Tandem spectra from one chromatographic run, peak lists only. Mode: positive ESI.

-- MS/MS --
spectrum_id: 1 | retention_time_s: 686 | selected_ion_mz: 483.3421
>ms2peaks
102.0913 1164
165.0914 873
171.0802 636
187.0407 967
187.0714 595
193.0801 995
193.1198 609
228.2333 7119
229.2337 649
249.1613 589
255.2349 785
256.2726 914
277.1737 839
283.2610 5103
284.2629 778
319.2640 677
321.2729 954
336.2526 731
465.3387 2192
466.3298 1265
481.3593 3228
483.3492 10000

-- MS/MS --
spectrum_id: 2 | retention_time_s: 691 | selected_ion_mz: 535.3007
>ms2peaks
135.1152 587
149.0924 385
181.0820 349
209.0828 349
211.0913 275
253.1386 418
257.0779 319
269.1481 289
283.1882 1722
284.1884 372
291.9380 292
304.9231 359
307.1110 518
311.2159 441
313.2021 322
325.1380 329
331.1873 471
332.2190 292
481.3623 305
533.2856 338
533.3848 667
535.3042 10000

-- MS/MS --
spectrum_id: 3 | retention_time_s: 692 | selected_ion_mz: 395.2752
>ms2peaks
116.9751 1953
116.9818 2197
130.9999 2422
143.0007 2230
145.0145 1580
148.9632 1844
158.9959 2373
167.0347 2705
170.9964 2800
173.0101 6099
174.9895 10000
176.9841 3013
177.0063 1976
184.9874 2170
185.0105 4243
187.0251 1893
189.0058 9355
191.0013 2413
199.0015 2025
199.0266 3057
203.0239 1665
395.2703 1973

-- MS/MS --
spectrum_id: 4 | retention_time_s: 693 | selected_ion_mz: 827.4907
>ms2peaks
146.0661 139
185.1119 143
251.0886 146
255.1232 190
291.2018 218
331.1877 210
335.2512 215
339.2728 222
357.2797 183
519.2358 172
519.2963 1061
520.2593 140
520.2864 184
547.2609 219
549.2690 1050
550.2803 274
551.2719 206
665.4449 143
824.5594 174
825.4684 309
825.5353 152
827.4869 10000

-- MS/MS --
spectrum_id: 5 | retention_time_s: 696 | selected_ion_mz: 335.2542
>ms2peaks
83.0872 460
140.9820 410
175.1456 389
234.0393 384
295.1990 607
313.2064 2549
331.2206 2306
335.2547 10000

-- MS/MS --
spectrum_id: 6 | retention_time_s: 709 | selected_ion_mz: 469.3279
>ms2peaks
175.1465 467
187.0340 645
213.0882 10000
214.0916 2489
215.1782 406
469.3276 8032

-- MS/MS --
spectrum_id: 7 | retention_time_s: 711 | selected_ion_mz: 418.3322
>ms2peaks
109.1020 463
136.0499 2299
137.0592 7979
138.0666 3433
149.0594 634
150.0676 1523
151.0738 469
161.0563 486
161.1329 417
163.0743 1085
175.0764 861
177.0912 10000
178.0949 1478
189.0905 848
191.1086 851
203.1076 416
217.1238 588
255.2101 401
273.2230 556
400.3325 7578
401.3376 2124
418.3307 651

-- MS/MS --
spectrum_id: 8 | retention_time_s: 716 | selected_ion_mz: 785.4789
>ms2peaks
184.0734 7041
185.0766 364
317.2081 519
491.2603 2102
492.2646 931
535.2864 1074
536.2943 505
783.4720 706
785.4821 10000

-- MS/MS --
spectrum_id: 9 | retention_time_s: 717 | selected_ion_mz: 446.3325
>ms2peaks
149.0952 2327
150.0684 1613
151.0749 10000
152.0783 954
165.0889 1550
166.0955 580
175.1121 566
177.0893 764
189.1276 666
190.0907 441
191.1070 2468
192.1089 507
195.0660 486
205.1192 830
209.0836 492
223.0977 878
237.1093 754
251.1281 499
400.3317 748

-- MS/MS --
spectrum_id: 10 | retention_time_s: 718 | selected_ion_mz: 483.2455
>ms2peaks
109.1036 2120
152.9772 1321
167.0012 2534
177.0459 1290
187.0366 1843
189.0103 2396
200.1990 1306
202.0310 1598
202.0535 2305
205.0488 2104
225.0421 1582
228.2365 4761
265.0966 1444
267.1281 2166
283.2574 1337
309.0111 1367
319.2619 2656
451.3584 1675
467.3023 2104
467.3524 3350
468.3110 1444
481.3614 10000

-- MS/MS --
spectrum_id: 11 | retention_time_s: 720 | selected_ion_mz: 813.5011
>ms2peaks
93.0715 903
149.1007 1009
184.0714 10000
185.0755 1625
223.0988 1179
267.1638 892
320.2598 903
339.1793 988
351.1713 977
353.1725 1604
381.1798 1062
393.3383 913
441.3275 945
485.3570 4058
486.3714 1381
519.2936 9517
520.3005 2442
535.2855 5831
536.2867 1307
543.2483 1072
810.5328 1147
811.5225 1264

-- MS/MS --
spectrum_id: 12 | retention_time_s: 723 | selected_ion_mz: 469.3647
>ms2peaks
97.1019 348
107.0879 341
109.0997 309
133.0973 402
137.0568 464
148.0887 302
177.1064 348
187.0373 1145
201.1720 337
203.1796 453
207.0985 325
209.0853 364
213.0878 874
213.1666 414
237.0805 348
295.1523 453
321.2712 615
323.2758 487
341.2819 333
451.3690 468
466.2924 352
469.3643 10000

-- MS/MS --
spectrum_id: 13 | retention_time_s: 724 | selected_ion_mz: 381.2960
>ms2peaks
116.9866 1892
130.9983 2886
140.9836 1808
143.0000 1940
153.0209 2344
157.0145 2290
167.0373 2700
170.9953 3743
174.9907 8604
175.9919 2136
176.9853 2676
181.0551 1779
185.0104 10000
189.0062 8594
191.0009 3342
195.0679 1862
199.0033 2617
199.0256 5659
201.0194 2112
203.0211 3408
209.0820 2421
381.2949 2539

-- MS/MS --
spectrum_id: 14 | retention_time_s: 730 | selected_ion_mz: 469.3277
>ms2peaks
187.0363 10000
188.0395 1171
469.3282 1061

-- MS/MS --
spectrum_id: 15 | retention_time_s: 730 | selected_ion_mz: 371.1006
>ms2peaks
151.0214 718
167.0564 1279
169.0353 894
176.9940 402
225.0412 977
265.0192 680
266.9994 5513
268.0022 1334
268.9799 2499
269.9854 680
281.0528 1481
283.0344 1949
284.0296 1021
285.0103 10000
286.0101 2153
287.0084 1241
299.0609 4978
300.0552 1168
301.0554 957
303.0163 826
355.0639 523

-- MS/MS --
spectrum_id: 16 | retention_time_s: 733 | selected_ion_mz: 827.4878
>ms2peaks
107.0854 535
123.0400 479
141.0503 448
184.0822 474
187.0379 499
244.1353 458
313.1753 684
314.1883 463
331.1954 973
357.2766 623
367.1783 556
519.2936 1111
520.2987 695
531.2534 561
543.3047 510
549.2597 1153
597.2179 484
729.4112 674
809.4777 1580
810.4886 1158
811.4823 746
827.4904 10000

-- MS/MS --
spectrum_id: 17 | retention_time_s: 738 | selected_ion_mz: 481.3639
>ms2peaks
123.0457 379
210.8796 164
217.1237 170
228.2300 187
253.1409 194
465.2603 177
479.3376 334
481.3661 10000

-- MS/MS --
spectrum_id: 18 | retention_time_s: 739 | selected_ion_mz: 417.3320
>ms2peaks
123.0450 792
133.1018 567
137.0546 1073
138.0616 545
145.0975 646
147.1157 1871
151.0742 1084
159.0795 506
159.1176 1511
161.1328 2224
162.1361 708
173.1332 747
191.1045 1247
197.0788 522
199.0283 1073
199.1518 506
201.1684 506
255.2102 10000
256.2189 1533
273.2212 5874
274.2224 1006
341.7582 494

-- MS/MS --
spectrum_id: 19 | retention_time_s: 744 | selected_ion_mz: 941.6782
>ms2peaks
481.3189 474
481.3609 696
482.3344 10000
483.3397 6875
484.3498 1248

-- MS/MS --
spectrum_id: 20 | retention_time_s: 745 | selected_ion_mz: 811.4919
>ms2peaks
119.0869 620
151.1107 634
184.0737 4175
185.0765 676
191.1101 410
191.1382 363
315.1738 596
316.1908 536
481.3534 578
482.3390 536
483.3468 759
519.2972 1528
520.3048 862
533.2715 881
649.4460 592
808.5236 475
809.5194 596
811.4991 10000

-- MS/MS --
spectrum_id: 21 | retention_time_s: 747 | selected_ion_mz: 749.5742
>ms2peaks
107.0870 824
149.1249 852
184.0713 1232
189.1637 838
201.1628 739
209.0728 669
209.1456 669
215.1766 1183
223.0956 711
235.1767 662
257.2388 782
261.1848 894
277.1891 760
321.2433 824
327.2738 831
328.2746 796
339.2666 1169
355.2560 1493
357.2801 10000
358.2845 2922
373.2755 796
747.4439 775

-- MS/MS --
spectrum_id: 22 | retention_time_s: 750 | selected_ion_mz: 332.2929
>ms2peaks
105.0669 514
109.1015 688
124.0763 636
150.0917 1915
151.0731 1735
152.1075 649
165.1143 867
168.1442 623
169.0883 546
171.0782 533
178.0956 745
203.1089 546
218.8667 540
332.2964 10000

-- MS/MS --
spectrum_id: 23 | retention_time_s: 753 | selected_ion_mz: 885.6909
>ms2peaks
454.3424 10000
455.3464 3784
456.3525 473
885.6874 1390

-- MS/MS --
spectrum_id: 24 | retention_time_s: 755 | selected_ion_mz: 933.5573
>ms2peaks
179.1409 465
237.1062 465
277.2185 601
313.2695 601
454.3405 778
519.2949 559
655.3261 1348
681.3461 642
771.5021 580
933.5530 10000

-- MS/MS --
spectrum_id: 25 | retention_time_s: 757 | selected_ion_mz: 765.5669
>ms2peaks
184.0736 3184
194.9957 619
215.1820 857
245.1525 877
247.1523 649
264.2115 700
297.1323 690
309.2556 2764
310.2582 1085
313.2701 629
337.2546 2703
338.2610 679
355.2637 10000
356.2693 2013
357.2786 6455
358.2779 1780
373.2699 3230
374.2777 1495
391.2854 1100
455.3518 705
729.5321 1121
763.5100 1171

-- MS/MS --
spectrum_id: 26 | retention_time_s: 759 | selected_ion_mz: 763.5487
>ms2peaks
149.1244 637
184.0741 6782
186.0778 862
201.1652 974
215.1830 775
227.1486 612
255.1730 656
309.2563 4873
310.2695 925
319.2368 687
328.2807 593
337.2534 2411
339.2639 1043
341.3001 750
355.2606 10000
356.2657 3330
357.2760 2817
373.2753 4661
374.2719 1405
391.2798 1531
464.2914 825
745.5406 862

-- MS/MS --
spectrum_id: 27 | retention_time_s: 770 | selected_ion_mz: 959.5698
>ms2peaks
97.0642 268
235.1350 311
465.3641 224
681.3449 1283
682.3571 547
797.5114 308
959.5699 10000

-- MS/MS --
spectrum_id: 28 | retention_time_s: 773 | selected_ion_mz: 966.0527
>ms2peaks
97.0263 1223
261.2194 1819
279.0909 1251
332.1526 1754
333.1553 1519
335.1507 3479
335.2579 10000
336.2624 3232
337.1532 2054
409.1857 1150
497.3113 3831
498.3139 1476
571.2388 2281
659.3677 1653
660.3597 1027
831.4478 3848
832.4768 1237
833.4489 1885
834.4467 1089
961.5932 1288
962.5807 4375
963.5849 1602

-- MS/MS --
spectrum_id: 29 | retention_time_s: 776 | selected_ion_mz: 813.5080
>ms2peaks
121.0991 320
131.0872 292
173.0172 331
184.0725 2864
186.0793 512
207.0031 274
257.1603 352
277.2188 473
293.2090 320
317.2078 630
373.1713 278
451.4219 288
519.2929 2111
520.3031 648
535.2855 975
536.2835 459
622.0379 392
809.5143 363
810.5488 324
811.5431 537
813.5142 10000

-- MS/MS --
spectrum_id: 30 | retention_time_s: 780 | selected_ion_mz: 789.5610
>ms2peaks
181.0845 149
184.0735 2988
185.0754 276
317.2501 172
335.2540 202
357.2828 120
397.2701 878
398.2733 134
415.2802 265
771.5573 314
772.5487 268
786.4426 126
786.5912 145
787.4098 126
787.5494 304
789.5640 10000

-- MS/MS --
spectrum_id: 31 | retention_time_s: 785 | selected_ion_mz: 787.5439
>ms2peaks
184.0728 10000
185.0773 566
787.5472 3635

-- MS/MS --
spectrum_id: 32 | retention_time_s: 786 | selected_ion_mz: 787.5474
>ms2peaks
184.0736 5679
185.0743 432
357.2774 261
395.2562 921
415.2839 236
787.5492 10000

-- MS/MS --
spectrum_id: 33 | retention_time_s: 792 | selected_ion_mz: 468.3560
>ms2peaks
107.0876 195
142.0757 195
160.0737 1063
165.0909 444
186.0650 2377
187.0764 313
202.0533 254
257.0821 227
305.2823 1270
409.2179 227
468.3565 10000

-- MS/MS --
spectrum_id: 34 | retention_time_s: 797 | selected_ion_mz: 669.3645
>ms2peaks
179.0679 400
286.0268 1595
288.0237 533
306.2787 10000
307.2841 1956
318.0495 1196
320.0512 436
335.1859 652
336.3193 834
346.0840 665
364.0939 1066
496.4687 826
524.2828 487
551.2732 525
627.3156 413
669.3604 884

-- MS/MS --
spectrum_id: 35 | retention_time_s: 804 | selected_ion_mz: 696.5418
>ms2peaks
117.0946 578
175.1444 641
197.0754 426
250.2494 1092
262.2525 10000
263.2537 2072
272.2565 733
280.2623 805
308.2954 418
311.2544 490
326.2975 733
516.4791 1295
517.4836 645
518.4862 518
522.5281 582
534.5027 446
552.5330 1785
553.5354 1777
571.4672 546
591.3530 446
622.0304 1350
623.0200 526

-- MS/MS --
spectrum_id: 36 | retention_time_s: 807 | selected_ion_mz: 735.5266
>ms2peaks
151.0772 515
191.1075 423
592.4366 10000
593.4385 3337
594.4443 695
609.4339 574
610.3620 585
610.4445 7881
611.4478 3152
612.4492 473
717.5206 5156
718.5255 2042
719.5248 782
735.5311 4092

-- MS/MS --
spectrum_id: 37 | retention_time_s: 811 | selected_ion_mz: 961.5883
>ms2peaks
517.3694 145
518.3932 152
681.3437 688
682.3640 325
683.2946 164
683.3574 305
961.5828 10000

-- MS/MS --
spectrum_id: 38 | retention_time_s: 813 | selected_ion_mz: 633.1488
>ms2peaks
207.0298 285
223.0652 667
224.0640 281
225.0504 762
227.0446 396
283.0414 292
285.0085 806
286.0152 268
287.0057 608
299.0644 566
300.0719 285
301.0605 1217
355.0680 891
356.0715 627
357.0664 1078
358.0743 464
359.0365 388
361.0220 492
431.0846 353
432.0900 277
631.4700 285
633.1509 10000

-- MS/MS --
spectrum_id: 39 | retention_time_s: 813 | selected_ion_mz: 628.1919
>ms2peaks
149.0469 579
167.0545 845
223.0635 5938
224.0648 815
225.0432 3584
226.0477 688
266.9978 1978
281.0532 1215
285.0100 4412
286.0083 690
299.0621 5371
300.0608 1426
301.0585 876
341.0156 935
355.0691 10000
356.0727 2905
357.0680 2019
359.0260 2472
360.0240 856
371.1001 2012
429.0883 745
430.0862 759

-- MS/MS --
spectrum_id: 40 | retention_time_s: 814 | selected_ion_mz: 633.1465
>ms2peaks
223.0639 776
224.0635 391
225.0588 642
226.0429 331
227.0425 461
268.9980 232
285.0114 827
286.0115 626
287.0072 319
299.0603 846
300.0647 338
301.0590 709
302.0598 221
355.0700 831
356.0701 505
357.0712 1281
358.0653 769
359.0641 411
361.0222 345
362.0224 209
372.1034 177
633.1486 10000

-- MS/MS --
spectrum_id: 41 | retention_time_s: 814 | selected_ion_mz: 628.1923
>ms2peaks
167.0554 682
207.0365 633
223.0626 6582
224.0635 1097
225.0417 3972
266.9971 1205
281.0486 1464
285.0093 4358
286.0095 1523
287.0062 807
297.0852 629
299.0616 5371
300.0607 1482
301.0619 711
341.0167 850
355.0697 10000
356.0694 2881
357.0675 1750
359.0284 2749
360.0279 947
371.1013 1410
429.0909 876

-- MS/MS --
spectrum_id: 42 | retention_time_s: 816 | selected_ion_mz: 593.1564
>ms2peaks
142.9384 10000
147.0652 1020
149.0435 1105
167.0532 1566
239.0963 3555
267.0012 3125
267.9986 923
268.9812 773
281.0508 1248
282.0558 1118
285.0090 6714
286.0110 2593
287.0124 2268
299.0625 3477
300.0652 1248
326.9700 936
355.0673 5996
356.0700 2358
357.0701 1027
400.9814 1377
418.9946 1281
420.9931 858

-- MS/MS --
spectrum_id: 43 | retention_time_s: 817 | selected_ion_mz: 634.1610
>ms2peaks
164.9198 693
167.0546 411
184.0743 353
223.0615 411
224.0627 622
225.0494 550
237.9120 420
268.2563 447
286.0176 389
301.0250 420
336.0871 487
355.0683 492
356.0709 362
357.0340 393
357.0707 622
358.0663 903
359.0720 577
375.1024 376
431.0881 487
520.4118 434
631.4704 380
634.1536 10000

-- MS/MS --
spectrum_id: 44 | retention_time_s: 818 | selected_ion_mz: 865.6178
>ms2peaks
142.9359 861
159.1152 514
264.2693 4583
265.2703 1274
282.2811 527
283.2853 554
449.2055 520
520.4999 1615
521.5095 1134
523.2709 594
601.5162 654
683.5451 560
865.6200 10000

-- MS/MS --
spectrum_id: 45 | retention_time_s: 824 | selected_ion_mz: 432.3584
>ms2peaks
151.0755 2993
152.0803 1180
164.0835 2184
165.0891 452
189.0910 1130
191.1063 10000
192.1082 1172
205.1231 631

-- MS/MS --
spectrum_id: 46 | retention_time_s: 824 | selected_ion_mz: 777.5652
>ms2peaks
130.0972 504
135.0846 541
135.1136 579
149.1316 850
184.0724 1019
191.1036 686
340.2819 485
342.2815 1895
355.0703 912
613.4977 711
681.4745 522
775.5812 591
777.5715 10000

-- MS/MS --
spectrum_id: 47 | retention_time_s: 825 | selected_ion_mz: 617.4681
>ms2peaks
153.0528 992
169.1240 867
171.1171 1181
175.1468 1160
235.0971 992
269.9371 1212
290.9277 1086
291.2259 867
331.9830 878
335.2206 4346
340.2491 1170
393.9544 1254
393.9774 1735
415.9760 1254
455.9862 1359
471.3423 920
476.0050 1536
477.9857 2874
540.0036 9331
558.0201 2603
615.4435 1139
617.4749 10000

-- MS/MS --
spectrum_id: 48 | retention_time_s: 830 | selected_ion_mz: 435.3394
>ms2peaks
109.1021 1296
135.0820 1186
137.1269 651
143.0820 626
151.0743 7422
152.0829 1531
163.1075 606
164.0856 1831
165.0860 834
175.0772 547
176.0822 834
177.0943 768
187.1097 502
189.0947 1251
191.1061 10000
192.1116 2651
193.1168 619
205.1200 931
206.1285 723
365.1531 612

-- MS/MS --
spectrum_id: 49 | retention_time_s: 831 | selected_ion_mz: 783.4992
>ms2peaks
184.0729 10000
505.2786 667
519.2918 482
783.5006 2520

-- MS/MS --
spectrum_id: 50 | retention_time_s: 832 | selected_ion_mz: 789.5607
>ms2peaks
115.0762 258
184.0723 5869
185.0749 552
186.0721 332
197.0803 247
397.2736 255
415.2816 1169
787.5339 307
787.5796 258
789.5652 10000

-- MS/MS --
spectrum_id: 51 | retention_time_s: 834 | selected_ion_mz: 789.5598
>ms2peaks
123.1157 54
184.0723 1001
185.0746 162
357.2790 197
358.2878 172
359.2918 94
397.2720 373
398.2747 201
415.2799 492
416.2888 134
787.5292 53
787.5732 59
789.5633 10000

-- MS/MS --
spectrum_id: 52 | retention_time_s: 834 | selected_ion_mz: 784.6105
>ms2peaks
184.0723 10000
185.0793 446
339.2667 686
357.2065 441
357.2782 9521
358.2823 2168

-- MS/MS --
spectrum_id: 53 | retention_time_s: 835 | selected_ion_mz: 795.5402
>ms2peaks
81.0681 649
114.0559 440
135.1166 534
184.0750 2493
211.1478 424
215.1740 471
275.1960 880
321.2429 461
357.2807 10000
358.2803 2397
359.2834 440
369.3254 466
413.1958 686
414.1964 670
431.2094 1047
469.2217 461
538.5157 670
640.4880 450
791.5721 2031
792.5750 2512
793.5916 864
795.5407 953

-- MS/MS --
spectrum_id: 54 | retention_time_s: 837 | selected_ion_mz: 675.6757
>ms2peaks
95.0875 482
97.1007 494
111.1146 1097
114.0923 1233
135.1155 565
142.1224 1126
149.1335 836
163.1494 622
177.1658 618
184.0713 587
198.1818 537
212.2034 665
219.2127 423
233.2211 432
254.2501 499
303.3036 2793
304.3098 556
321.3139 3291
322.3148 644
338.3412 10000
339.3467 1748
340.3481 494

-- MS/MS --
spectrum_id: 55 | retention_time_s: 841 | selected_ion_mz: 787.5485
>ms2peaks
184.0739 10000
185.0758 652
357.2789 826
413.2680 410
621.3041 1877
622.3112 568
787.5439 3489

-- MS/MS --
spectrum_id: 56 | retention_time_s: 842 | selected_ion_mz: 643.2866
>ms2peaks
149.1341 746
173.1357 464
207.1193 458
212.1034 452
238.0850 517
277.2109 470
333.1945 781
344.2799 517
389.2380 605
643.2877 10000

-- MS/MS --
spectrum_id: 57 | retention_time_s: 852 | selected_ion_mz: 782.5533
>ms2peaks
125.0001 554
177.1651 404
184.0742 10000
185.0762 521
208.0652 646
215.1779 606
229.1589 459
337.2757 1740
339.2754 1626
343.2845 429
354.1704 437
371.2519 441
464.2854 4604
465.2904 1370
485.3581 496

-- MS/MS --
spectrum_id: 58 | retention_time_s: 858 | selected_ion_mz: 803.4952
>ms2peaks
147.1156 1425
225.0395 1174
261.2200 1919
332.1558 1454
333.1263 1039
333.1498 1261
335.1476 2935
335.2580 10000
336.1540 1425
336.2621 2146
337.1525 1442
337.2680 1098
409.1855 968
410.1966 1035
497.3081 6973
498.3124 1865
520.2956 1337
521.3010 2083
571.2410 1454
799.5237 4819
800.5242 6553
801.5302 2020

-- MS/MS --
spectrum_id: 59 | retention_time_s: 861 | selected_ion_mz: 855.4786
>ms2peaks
111.0034 579
251.1122 515
283.0167 830
343.2197 496
519.2880 1519
797.5159 10000
798.4527 676
798.5147 5483
799.5206 579
853.4807 579

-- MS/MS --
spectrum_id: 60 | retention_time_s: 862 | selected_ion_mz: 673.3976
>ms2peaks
184.0763 688
194.1131 482
195.0069 834
208.0693 563
243.0459 526
308.2943 10000
309.2993 2103
334.0855 1251
336.0803 557
338.2701 426
641.3648 1276
671.4840 1170

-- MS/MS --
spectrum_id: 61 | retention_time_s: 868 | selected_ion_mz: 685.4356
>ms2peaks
98.1065 531
105.0675 468
121.0683 503
123.0377 440
133.0976 612
136.1155 549
137.1376 651
149.1315 657
194.9996 577
196.0705 549
201.1635 503
210.1481 560
227.1364 549
264.2642 468
337.1339 463
338.1381 451
514.4530 457
516.4760 446
609.3445 463
683.4518 920
685.4353 10000

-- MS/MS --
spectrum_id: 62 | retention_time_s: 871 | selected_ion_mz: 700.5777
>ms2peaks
252.2670 1658
264.2688 10000
265.2705 1503
282.2793 1573
502.4914 457
520.5078 659

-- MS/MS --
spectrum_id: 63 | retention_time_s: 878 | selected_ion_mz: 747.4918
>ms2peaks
105.0707 2337
115.0758 2695
158.9628 1895
163.1491 2337
165.1567 1958
181.1238 1621
184.0669 3032
189.1265 1895
215.1823 2148
277.1837 2864
307.2211 2358
314.2815 1726
320.1962 1621
422.3248 1663
491.2600 10000
492.2642 1874
497.3080 7242
498.3126 3009
619.4728 2420
745.5781 1663

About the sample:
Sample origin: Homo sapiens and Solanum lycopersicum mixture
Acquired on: maXis
Preparation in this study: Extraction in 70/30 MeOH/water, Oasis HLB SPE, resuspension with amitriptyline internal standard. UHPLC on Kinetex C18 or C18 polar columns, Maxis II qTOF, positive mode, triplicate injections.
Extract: 70/30 methanol/water, SPE Oasis HLB
Serum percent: 0
Material: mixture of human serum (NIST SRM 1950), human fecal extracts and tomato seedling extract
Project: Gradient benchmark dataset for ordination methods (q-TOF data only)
